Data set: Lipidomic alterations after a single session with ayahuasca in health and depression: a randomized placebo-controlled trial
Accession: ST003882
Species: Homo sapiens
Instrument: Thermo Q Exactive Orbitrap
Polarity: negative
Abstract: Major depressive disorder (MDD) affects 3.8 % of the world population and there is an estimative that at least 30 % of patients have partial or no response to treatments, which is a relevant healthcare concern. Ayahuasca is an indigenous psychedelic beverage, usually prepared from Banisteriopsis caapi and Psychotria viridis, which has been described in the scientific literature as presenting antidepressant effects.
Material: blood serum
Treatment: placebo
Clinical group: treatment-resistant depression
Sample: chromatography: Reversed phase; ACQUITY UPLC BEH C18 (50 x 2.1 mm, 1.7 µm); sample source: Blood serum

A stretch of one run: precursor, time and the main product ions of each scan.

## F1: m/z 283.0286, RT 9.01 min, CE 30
<59.014, 50>;<157.035, 7>;<174.992, 6>;<201.025, 100>;<202.027, 18>;<202.988, 13>;<217.003, 5>;<281.249, 17>

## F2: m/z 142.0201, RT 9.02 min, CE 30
<59.014, 100>;<60.017, 3>

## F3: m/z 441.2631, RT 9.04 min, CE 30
<59.014, 70>;<61.988, 58>;<91.918, 51>;<190.155, 36>;<217.003, 100>

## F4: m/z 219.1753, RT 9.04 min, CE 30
<59.014, 100>;<60.017, 11>;<61.018, 2>;<61.988, 7>;<132.982, 2>;<174.992, 37>;<175.996, 10>;<176.998, 1>;<178.985, 6>;<217.003, 20>;<219.175, 87>

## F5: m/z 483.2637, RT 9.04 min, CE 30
<57.034, 1>;<59.014, 13>;<61.988, 14>;<73.029, 1>;<75.009, 1>;<78.919, 6>;<112.985, 1>;<141.016, 1>;<154.947, 100>;<155.947, 9>;<156.944, 2>;<163.114, 1>;<172.958, 12>;<194.981, 1>;<236.992, 2>;<325.185, 1>;<465.254, 3>;<466.253, 1>;<467.232, 2>;<483.264, 9>

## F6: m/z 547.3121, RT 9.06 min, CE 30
<59.014, 23>;<61.988, 100>;<68.996, 2>;<112.986, 5>;<141.017, 24>;<142.021, 1>;<154.947, 5>;<155.947, 1>;<156.943, 4>;<217.004, 1>;<463.277, 9>;<464.279, 4>;<485.261, 2>;<486.271, 1>;<505.287, 4>;<506.292, 2>;<507.287, 1>

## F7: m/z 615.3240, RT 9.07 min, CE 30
<61.988, 1>;<208.976, 11>;<209.975, 2>;<210.956, 5>;<226.987, 100>;<227.987, 18>;<228.984, 3>;<244.997, 3>;<447.241, 3>;<448.245, 2>;<465.253, 53>;<466.255, 21>;<467.253, 4>;<537.294, 1>;<539.270, 4>;<540.274, 2>;<555.303, 30>;<556.305, 15>;<557.305, 3>

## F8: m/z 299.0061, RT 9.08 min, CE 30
<59.014, 59>;<174.992, 24>;<175.996, 1>;<217.003, 100>;<218.006, 7>;<239.059, 2>;<257.714, 1>;<297.153, 6>;<297.243, 3>;<297.279, 2>

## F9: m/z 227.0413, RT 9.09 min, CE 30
<59.014, 100>;<60.017, 2>;<167.020, 4>

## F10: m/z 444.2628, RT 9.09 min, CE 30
<59.014, 100>;<61.988, 24>;<66.965, 13>;<87.068, 18>;<91.917, 30>;<111.980, 17>;<202.988, 28>;<421.020, 17>

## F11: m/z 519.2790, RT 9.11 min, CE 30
<59.014, 2>;<61.988, 2>;<68.996, 34>;<112.986, 100>;<113.989, 2>;<154.947, 3>;<459.327, 3>;<460.328, 1>

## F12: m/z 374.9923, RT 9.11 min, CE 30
<59.014, 32>;<61.988, 3>;<87.009, 1>;<143.071, 1>;<174.992, 18>;<217.003, 100>;<218.007, 7>;<226.987, 6>;<232.924, 1>;<274.881, 3>;<292.891, 2>;<314.873, 5>;<315.872, 1>;<317.037, 2>;<374.992, 3>

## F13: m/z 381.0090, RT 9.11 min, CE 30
<59.014, 17>;<61.988, 18>;<174.992, 11>;<217.003, 100>;<218.006, 8>;<228.984, 1>;<283.264, 5>;<284.268, 1>;<297.153, 1>;<299.006, 1>;<299.259, 1>

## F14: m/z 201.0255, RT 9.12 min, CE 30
<59.014, 100>;<60.017, 2>;<125.097, 2>;<157.035, 8>;<158.037, 1>;<159.015, 4>;<160.977, 2>;<174.992, 5>;<199.170, 4>;<201.025, 18>

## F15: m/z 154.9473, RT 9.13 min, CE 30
<59.014, 100>;<60.017, 3>;<73.029, 2>;<94.981, 4>;<95.050, 3>;<96.960, 2>;<111.045, 1>;<111.082, 1>;<113.061, 4>;<137.060, 2>;<154.947, 39>

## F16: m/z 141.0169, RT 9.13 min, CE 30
<59.014, 100>;<60.017, 2>

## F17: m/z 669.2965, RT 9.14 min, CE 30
<59.014, 3>;<61.988, 4>;<68.996, 35>;<112.986, 100>;<113.989, 2>;<304.964, 3>;<543.230, 1>

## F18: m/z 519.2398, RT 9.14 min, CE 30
<59.014, 2>;<61.988, 2>;<68.996, 38>;<112.986, 100>;<113.989, 2>;<154.947, 3>;<459.327, 3>;<460.331, 2>

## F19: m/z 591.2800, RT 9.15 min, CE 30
<52.935, 2>;<53.031, 1>;<59.014, 7>;<61.988, 23>;<68.996, 39>;<87.009, 2>;<112.986, 100>;<185.028, 3>;<185.083, 3>;<185.153, 2>;<208.977, 4>;<226.987, 33>;<227.987, 6>;<241.105, 2>;<269.775, 2>;<342.131, 2>;<465.254, 17>;<466.254, 7>;<539.266, 2>;<555.304, 11>;<556.301, 6>;<557.163, 2>

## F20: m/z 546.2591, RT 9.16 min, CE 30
<59.014, 18>;<61.988, 100>;<68.996, 2>;<112.985, 6>;<141.017, 18>;<154.947, 19>;<155.947, 8>;<156.943, 8>;<172.958, 2>;<174.955, 1>;<217.003, 5>;<463.277, 9>;<464.281, 1>;<484.266, 5>;<485.261, 3>;<486.269, 1>;<487.278, 1>;<505.287, 5>;<544.236, 2>

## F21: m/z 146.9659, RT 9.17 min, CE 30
<61.988, 100>

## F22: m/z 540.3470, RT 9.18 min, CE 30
<59.014, 61>;<60.017, 4>;<61.018, 1>;<61.988, 100>;<91.918, 1>;<149.009, 1>;<150.989, 3>;<217.002, 2>;<388.274, 2>;<389.253, 6>;<390.256, 2>;<478.328, 8>;<479.325, 9>;<480.323, 3>

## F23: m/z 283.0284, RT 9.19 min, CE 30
<59.014, 61>;<157.035, 6>;<174.992, 6>;<200.945, 4>;<201.025, 100>;<202.027, 23>;<202.987, 14>;<203.024, 6>;<217.003, 7>;<281.248, 21>

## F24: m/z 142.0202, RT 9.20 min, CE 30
<59.014, 100>;<60.017, 3>

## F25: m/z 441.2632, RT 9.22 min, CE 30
<59.014, 100>;<61.988, 74>;<156.996, 25>;<175.009, 24>;<217.003, 63>;<243.102, 26>

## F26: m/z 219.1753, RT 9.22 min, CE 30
<59.014, 100>;<60.017, 12>;<61.018, 3>;<61.988, 9>;<132.982, 2>;<174.992, 38>;<175.996, 11>;<176.986, 1>;<176.997, 2>;<178.985, 6>;<217.003, 21>;<219.175, 91>

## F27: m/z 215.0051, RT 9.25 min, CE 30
<59.014, 100>;<132.982, 2>;<154.948, 9>;<155.946, 1>;<174.992, 56>;<215.008, 2>

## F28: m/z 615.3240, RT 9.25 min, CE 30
<61.988, 1>;<208.976, 10>;<209.976, 2>;<210.955, 6>;<226.987, 100>;<227.987, 16>;<228.984, 3>;<244.998, 3>;<301.006, 1>;<447.242, 2>;<448.244, 1>;<465.253, 51>;<466.255, 19>;<467.253, 3>;<537.297, 1>;<539.272, 3>;<540.276, 2>;<555.303, 23>;<556.305, 13>;<557.304, 3>

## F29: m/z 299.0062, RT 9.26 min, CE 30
<59.014, 60>;<60.017, 1>;<174.992, 25>;<175.995, 1>;<217.003, 100>;<218.006, 8>;<239.059, 2>;<257.714, 1>;<297.152, 8>;<297.243, 4>;<297.279, 2>

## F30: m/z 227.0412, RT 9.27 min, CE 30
<59.014, 100>;<60.017, 2>;<167.020, 4>
